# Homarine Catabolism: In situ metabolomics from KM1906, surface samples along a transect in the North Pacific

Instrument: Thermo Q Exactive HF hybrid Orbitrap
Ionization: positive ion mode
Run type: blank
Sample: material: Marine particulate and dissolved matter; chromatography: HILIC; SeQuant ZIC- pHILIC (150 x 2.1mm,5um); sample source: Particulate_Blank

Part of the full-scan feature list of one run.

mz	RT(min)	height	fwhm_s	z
206.934	19.43	3.9e4	14	-
297.049	19.43	3.3e4	25	-
98.990	19.43	2.6e4	8	-
239.964	19.45	3.4e4	68	-
84.056	19.45	3.3e4	12	-
98.097	19.45	2.4e4	29	-
128.019	19.45	2.3e4	6	-
142.048	19.47	5.1e4	35	-
290.269	19.47	3.8e4	22	-
502.915	19.47	3.8e4	15	-
96.056	19.47	3.5e4	9	-
183.078	19.47	2.9e4	16	-
116.953	19.47	2.9e4	19	-
215.164	19.47	2.6e4	5	-
171.138	19.48	3.1e4	12	-
350.018	19.48	2.5e4	7	-
183.034	19.50	3.5e4	15	-
84.064	19.50	3.4e4	13	-
536.166	19.50	2.9e4	8	-
153.033	19.50	2.8e4	22	-
289.984	19.50	2.5e4	10	-
116.071	19.51	4.0e4	42	-
87.056	19.51	3.0e4	14	-
126.066	19.51	2.7e4	14	-
370.991	19.53	4.2e4	191	-
228.019	19.53	3.6e4	21	-
603.894	19.53	3.3e4	8	-
117.989	19.53	3.1e4	9	-
368.098	19.53	2.7e4	18	-
500.949	19.56	4.7e4	110	-
243.016	19.56	3.5e4	8	-
497.919	19.56	3.1e4	21	-
278.995	19.56	2.6e4	5	-
217.982	19.56	2.5e4	8	-
106.038	19.57	3.0e4	57	-
141.114	19.57	2.4e4	18	-
398.968	19.59	3.8e4	78	-
151.097	19.59	2.9e4	8	-
105.034	19.59	2.9e4	24	-
424.263	19.59	2.5e4	10	-
503.912	19.60	3.2e4	5	-
145.028	19.62	4.1e4	59	-
172.153	19.62	3.5e4	5	-
502.915	19.62	2.9e4	11	-
122.097	19.62	2.7e4	10	-
98.990	19.62	2.4e4	5	-
99.067	19.63	3.3e4	63	-
183.078	19.63	2.9e4	5	-
315.999	19.65	3.8e4	15	-
126.066	19.65	3.1e4	17	-
60.058	19.66	9.3e4	4	-
426.949	19.66	4.1e4	9	-
230.085	19.68	4.3e4	57	-
135.102	19.68	4.1e4	16	-
91.030	19.68	3.9e4	35	-
439.995	19.68	3.7e4	18	-
96.053	19.68	2.8e4	12	-
230.065	19.69	3.8e4	38	-
251.985	19.69	3.2e4	16	-
159.975	19.69	2.9e4	10	-
350.017	19.69	2.8e4	5	-
95.061	19.71	8.2e4	16	-
98.072	19.71	7.6e4	101	-
96.045	19.71	7.3e4	26	-
159.022	19.71	5.8e4	7	-
254.999	19.71	4.9e4	16	-
84.056	19.71	3.4e4	16	-
161.013	19.71	3.3e4	23	-
273.127	19.71	2.8e4	11	-
96.056	19.72	5.6e4	10	-
85.051	19.72	4.6e4	8	-
228.232	19.72	4.2e4	152	-
144.138	19.72	3.0e4	19	-
122.687	19.72	2.6e4	20	-
120.056	19.74	4.4e4	18	-
261.006	19.74	3.5e4	28	-
171.138	19.74	2.8e4	9	-
70.041	19.74	2.8e4	9	-
503.913	19.75	4.4e4	5	-
110.060	19.75	3.0e4	8	-
211.062	19.75	2.8e4	6	-
116.953	19.75	2.6e4	20	-
211.097	19.75	2.6e4	4	-
456.959	19.77	3.4e4	15	-
84.064	19.77	3.3e4	14	-
647.884	19.77	3.1e4	17	-
97.051	19.77	3.0e4	7	-
167.013	19.77	2.8e4	6	-
229.199	19.77	2.7e4	9	-
77.039	19.78	7.1e4	33	-
454.961	19.78	4.4e4	48	-
339.264	19.78	3.9e4	35	-
648.885	19.78	2.9e4	12	-
215.019	19.80	4.6e4	36	-
316.000	19.80	4.2e4	30	-
214.971	19.80	4.0e4	76	-
499.952	19.80	3.8e4	18	-
274.274	19.80	3.5e4	17	-
102.029	19.80	3.4e4	10	-
133.967	19.80	2.7e4	31	-
